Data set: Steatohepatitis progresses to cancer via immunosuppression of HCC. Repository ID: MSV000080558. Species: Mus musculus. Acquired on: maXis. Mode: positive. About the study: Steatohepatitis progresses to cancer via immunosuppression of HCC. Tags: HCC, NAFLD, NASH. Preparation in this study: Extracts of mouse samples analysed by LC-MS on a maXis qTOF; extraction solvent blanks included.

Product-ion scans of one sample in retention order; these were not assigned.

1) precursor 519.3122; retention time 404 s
[79.058 13.1] | [126.022 20.3] | [184.077 100.0] | [195.102 13.4] | [203.145 17.3] | [231.105 14.3] | [252.274 17.9] | [264.268 54.6] | [457.243 14.6] | [471.283 18.8] | [484.307 18.8] | [501.301 70.2] | [516.299 25.4] | [517.317 26.9]

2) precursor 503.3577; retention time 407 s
[168.114 8.5] | [170.090 6.7] | [180.109 5.6] | [197.143 8.0] | [224.100 6.0] | [241.130 31.9] | [277.212 6.7] | [320.296 4.4] | [360.258 4.4] | [419.176 4.6] | [461.172 4.4] | [486.339 4.4] | [501.289 10.0] | [503.360 100.0]

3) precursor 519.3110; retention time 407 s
[184.075 19.1] | [202.017 13.2] | [252.266 21.0] | [264.269 56.0] | [265.273 11.9] | [282.277 9.1] | [471.289 22.8] | [483.303 8.7] | [501.300 100.0] | [502.303 20.3] | [503.309 6.7] | [516.249 9.6] | [517.308 13.7] | [519.314 26.1]

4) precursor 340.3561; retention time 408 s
[120.982 4.2] | [124.101 5.4] | [163.146 4.4] | [181.084 4.4] | [203.188 4.3] | [243.104 4.2] | [254.183 4.6] | [255.139 5.8] | [256.122 4.0] | [263.168 6.0] | [280.131 4.2] | [296.108 4.6] | [329.155 7.8] | [340.358 100.0]

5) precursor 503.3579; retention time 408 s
[79.054 17.0] | [95.086 10.3] | [126.106 10.1] | [170.094 16.1] | [180.115 11.4] | [197.138 14.4] | [237.146 10.3] | [282.268 10.1] | [292.200 11.4] | [337.233 10.8] | [484.275 11.9] | [500.255 9.4] | [501.328 12.8] | [503.355 100.0]

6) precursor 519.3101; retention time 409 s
[83.089 10.3] | [126.022 16.6] | [184.073 27.7] | [202.020 13.0] | [252.266 32.6] | [264.268 84.9] | [265.274 21.8] | [282.279 18.3] | [471.287 15.3] | [501.299 100.0] | [516.321 12.6] | [517.281 15.5] | [517.318 13.7] | [517.385 12.4]

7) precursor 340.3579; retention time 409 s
[95.085 10.1] | [109.097 6.3] | [137.133 4.9] | [146.001 4.7] | [178.170 4.7] | [200.196 7.9] | [201.078 4.9] | [238.112 6.0] | [307.124 4.7] | [318.686 6.0] | [326.177 9.1] | [327.190 5.5] | [338.261 6.9] | [340.360 100.0]

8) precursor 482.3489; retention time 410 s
[121.105 7.3] | [135.117 8.0] | [149.094 7.2] | [171.115 7.3] | [179.142 6.3] | [275.200 6.8] | [301.215 8.1] | [358.197 6.6] | [373.173 7.3] | [462.272 8.7] | [464.279 14.9] | [480.250 8.0] | [480.295 9.4] | [482.347 100.0]

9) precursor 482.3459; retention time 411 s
[81.069 12.8] | [85.029 19.1] | [126.021 7.8] | [149.096 12.8] | [184.076 9.2] | [199.149 7.8] | [203.144 9.4] | [239.185 9.9] | [275.190 7.4] | [323.165 14.1] | [347.236 7.8] | [464.276 17.2] | [480.242 15.8] | [482.348 100.0]

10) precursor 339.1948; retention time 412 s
[122.978 14.5] | [137.138 13.0] | [165.091 21.6] | [168.083 11.5] | [186.222 15.6] | [243.048 11.5] | [321.182 43.5] | [322.187 30.9] | [331.188 40.9] | [331.690 18.2] | [336.183 13.4] | [337.076 12.6] | [337.237 14.9] | [339.190 100.0]

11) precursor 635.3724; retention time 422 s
[85.027 4.0] | [117.070 10.6] | [169.100 4.1] | [184.074 5.5] | [281.238 3.6] | [282.275 4.5] | [330.173 9.3] | [413.266 4.7] | [536.236 9.8] | [537.242 4.7] | [633.305 5.2] | [633.344 4.0] | [633.392 8.8] | [635.370 100.0]

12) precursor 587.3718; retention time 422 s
[85.030 10.2] | [95.087 12.4] | [121.102 9.0] | [195.115 8.4] | [249.232 9.3] | [352.211 7.0] | [365.267 16.1] | [550.317 7.7] | [568.267 7.2] | [569.333 7.0] | [584.340 7.3] | [585.295 13.4] | [585.341 9.9] | [587.371 100.0]

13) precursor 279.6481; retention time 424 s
[86.098 23.6] | [105.068 9.8] | [106.073 10.8] | [125.001 11.8] | [133.107 9.8] | [135.122 11.8] | [139.033 10.8] | [154.943 15.5] | [184.074 35.7] | [201.055 9.8] | [240.100 100.0] | [241.106 11.8] | [250.111 10.8] | [269.986 11.5]

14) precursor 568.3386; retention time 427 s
[125.000 5.2] | [184.073 100.0] | [185.078 6.7] | [507.246 5.4] | [566.322 17.2] | [568.336 51.2]

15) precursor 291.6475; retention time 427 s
[112.078 62.5] | [113.084 58.9] | [124.997 67.9] | [154.941 78.6] | [162.945 78.6] | [177.090 51.8] | [181.027 75.0] | [184.071 100.0] | [189.119 55.4] | [209.151 64.3] | [227.134 69.6] | [240.087 51.8] | [257.073 50.0] | [278.143 58.9]

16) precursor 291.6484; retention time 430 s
[95.089 97.6] | [116.988 46.3] | [117.070 53.7] | [118.925 73.2] | [135.114 51.2] | [162.951 63.4] | [185.088 68.3] | [187.995 75.6] | [211.114 65.9] | [228.043 48.8] | [241.084 53.7] | [256.132 46.3] | [264.138 100.0] | [277.215 56.1]

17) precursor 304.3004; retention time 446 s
[91.053 8.1] | [121.103 5.8] | [149.099 5.2] | [159.120 4.3] | [190.967 3.8] | [191.072 8.8] | [199.030 4.0] | [211.209 4.3] | [212.236 31.6] | [218.002 7.2] | [268.781 4.3] | [269.191 5.4] | [294.179 4.3] | [304.298 100.0]

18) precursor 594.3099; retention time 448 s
[197.081 100.0] | [227.143 12.0] | [237.112 11.5] | [277.133 15.6] | [337.248 14.7] | [398.233 14.4] | [462.270 19.6] | [480.279 30.2] | [498.285 18.9] | [574.330 10.6] | [591.392 24.1] | [592.340 22.7] | [592.402 15.3] | [594.308 63.5]

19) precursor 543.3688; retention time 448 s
[84.080 6.6] | [131.089 5.2] | [137.058 4.3] | [147.118 5.0] | [155.013 7.4] | [184.074 100.0] | [185.080 6.2] | [243.207 4.3] | [279.239 4.2] | [496.347 4.6] | [503.189 6.2] | [525.375 4.4] | [541.318 4.6] | [543.365 32.2]

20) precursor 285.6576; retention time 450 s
[85.101 17.8] | [96.934 15.6] | [104.105 35.0] | [117.073 21.7] | [139.030 16.1] | [154.940 43.3] | [183.104 18.3] | [184.073 100.0] | [198.966 27.8] | [199.106 18.9] | [240.100 20.0] | [277.153 42.8] | [279.786 17.8] | [281.242 16.7]

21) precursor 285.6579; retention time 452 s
[85.099 21.5] | [104.106 43.0] | [118.922 22.3] | [162.952 45.5] | [163.019 21.5] | [188.120 20.7] | [192.963 23.1] | [198.970 27.3] | [231.010 24.8] | [241.097 22.3] | [247.012 24.0] | [264.124 28.9] | [272.138 23.1] | [277.155 100.0]

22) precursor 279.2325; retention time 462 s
[81.069 80.0] | [109.102 100.0] | [118.921 50.7] | [136.931 53.3] | [149.056 42.7] | [154.942 80.0] | [174.950 56.0] | [185.082 42.7] | [205.102 46.7] | [209.149 46.7] | [210.091 44.0] | [228.971 58.6] | [238.794 45.3] | [264.172 54.7]

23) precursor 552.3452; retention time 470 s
[121.104 20.5] | [133.104 16.3] | [136.047 37.2] | [145.062 24.0] | [185.074 16.3] | [193.064 46.9] | [221.160 22.6] | [267.213 16.3] | [280.097 100.0] | [408.289 20.8] | [465.443 17.0] | [506.337 29.9] | [549.317 27.1] | [549.368 39.9]

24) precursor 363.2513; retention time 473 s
[89.071 12.7] | [97.986 11.8] | [136.934 13.9] | [145.091 11.0] | [176.157 19.6] | [179.088 11.0] | [253.195 12.7] | [273.086 13.1] | [293.189 12.2] | [350.209 15.5] | [361.244 40.4] | [361.315 14.3] | [361.675 11.4] | [363.254 100.0]

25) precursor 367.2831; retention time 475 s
[151.074 5.8] | [155.104 5.0] | [157.033 4.8] | [157.099 4.5] | [166.102 5.2] | [255.107 5.2] | [278.739 4.6] | [318.176 6.7] | [327.179 5.0] | [331.164 6.7] | [357.194 5.6] | [365.132 5.8] | [365.270 12.1] | [367.283 100.0]

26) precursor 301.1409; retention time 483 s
[151.083 10.2] | [158.043 8.9] | [177.056 5.9] | [180.957 6.1] | [190.991 6.1] | [193.037 6.1] | [209.085 6.6] | [239.094 6.9] | [250.156 6.9] | [253.079 6.6] | [257.110 10.2] | [269.010 6.4] | [299.199 6.1] | [301.139 100.0]

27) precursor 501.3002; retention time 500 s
[143.072 14.6] | [195.003 26.2] | [327.282 13.5] | [341.310 26.8] | [342.310 14.8] | [443.259 21.8] | [461.260 100.0] | [462.268 25.7] | [477.230 14.8] | [486.320 18.2] | [498.358 19.0] | [499.279 21.6] | [499.326 38.2] | [499.380 29.1]

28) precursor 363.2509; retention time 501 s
[149.023 5.6] | [224.094 4.0] | [234.138 4.2] | [236.117 3.7] | [241.214 4.6] | [247.213 4.7] | [261.089 4.6] | [327.993 4.9] | [329.150 9.3] | [329.256 4.0] | [347.261 4.2] | [357.179 4.4] | [361.246 7.6] | [363.252 100.0]

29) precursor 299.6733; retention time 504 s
[86.096 17.4] | [104.090 26.1] | [104.103 17.4] | [112.989 16.8] | [118.922 20.5] | [131.086 20.5] | [184.071 23.6] | [205.176 23.6] | [247.134 21.7] | [264.209 18.6] | [264.234 19.9] | [282.833 21.1] | [291.178 48.4] | [299.673 100.0]

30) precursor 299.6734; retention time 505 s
[112.991 13.3] | [124.999 25.1] | [137.131 15.4] | [173.120 13.3] | [184.075 94.9] | [184.136 13.3] | [265.229 15.4] | [279.080 14.4] | [281.230 18.5] | [282.168 17.4] | [282.242 20.0] | [291.171 79.5] | [294.754 17.4] | [299.676 100.0]
